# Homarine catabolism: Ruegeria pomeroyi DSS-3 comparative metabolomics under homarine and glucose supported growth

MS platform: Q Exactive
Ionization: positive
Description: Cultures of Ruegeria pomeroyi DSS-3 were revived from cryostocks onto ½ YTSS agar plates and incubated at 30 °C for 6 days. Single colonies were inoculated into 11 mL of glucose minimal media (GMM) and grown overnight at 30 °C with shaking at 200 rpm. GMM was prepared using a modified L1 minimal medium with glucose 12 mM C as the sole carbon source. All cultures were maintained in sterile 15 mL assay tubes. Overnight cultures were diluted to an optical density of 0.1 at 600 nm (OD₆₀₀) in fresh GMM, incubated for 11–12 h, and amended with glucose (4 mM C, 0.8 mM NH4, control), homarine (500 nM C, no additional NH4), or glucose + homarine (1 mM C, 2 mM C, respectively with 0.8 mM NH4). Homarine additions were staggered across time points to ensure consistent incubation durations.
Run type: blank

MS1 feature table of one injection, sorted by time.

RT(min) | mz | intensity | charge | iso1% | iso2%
23.62 | 183.939 | 2.0e4 | - | - | -
23.62 | 261.121 | 1.5e4 | - | - | -
23.62 | 183.102 | 1.4e4 | - | - | -
23.62 | 172.097 | 1.4e4 | - | - | -
23.63 | 199.950 | 3.3e4 | - | - | -
23.63 | 437.926 | 1.8e4 | - | - | -
23.65 | 336.860 | 1.7e4 | - | - | -
23.65 | 391.959 | 1.6e4 | - | - | -
23.65 | 125.096 | 1.6e4 | - | - | -
23.65 | 234.134 | 1.4e4 | - | - | -
23.66 | 218.937 | 1.7e4 | - | - | -
23.66 | 123.007 | 1.6e4 | - | - | -
23.66 | 150.066 | 1.5e4 | - | - | -
23.66 | 230.085 | 1.4e4 | - | - | -
23.66 | 293.005 | 1.4e4 | - | - | -
23.66 | 150.091 | 1.3e4 | - | - | -
23.68 | 221.017 | 3.7e4 | - | - | -
23.68 | 335.945 | 1.4e4 | - | - | -
23.68 | 181.122 | 1.4e4 | - | - | -
23.70 | 127.075 | 1.8e4 | - | - | -
23.70 | 154.044 | 1.5e4 | - | - | -
23.70 | 109.065 | 1.4e4 | - | - | -
23.70 | 199.054 | 1.3e4 | - | - | -
23.70 | 137.981 | 1.3e4 | - | - | -
23.71 | 311.945 | 2.8e4 | - | - | -
23.71 | 315.971 | 1.8e4 | - | - | -
23.71 | 184.057 | 1.8e4 | - | - | -
23.71 | 61.051 | 1.6e4 | - | - | -
23.71 | 173.017 | 1.5e4 | - | - | -
23.71 | 278.903 | 1.3e4 | - | - | -
23.73 | 179.035 | 1.8e4 | - | - | -
23.73 | 149.117 | 1.6e4 | - | - | -
23.74 | 174.113 | 3.0e4 | - | - | -
23.74 | 250.994 | 1.9e4 | - | - | -
23.74 | 145.061 | 1.6e4 | - | - | -
23.76 | 103.051 | 4.6e4 | - | - | -
23.76 | 199.006 | 1.7e4 | - | - | -
23.76 | 145.934 | 1.4e4 | - | - | -
23.78 | 252.871 | 1.5e4 | - | - | -
23.79 | 177.976 | 1.9e4 | - | - | -
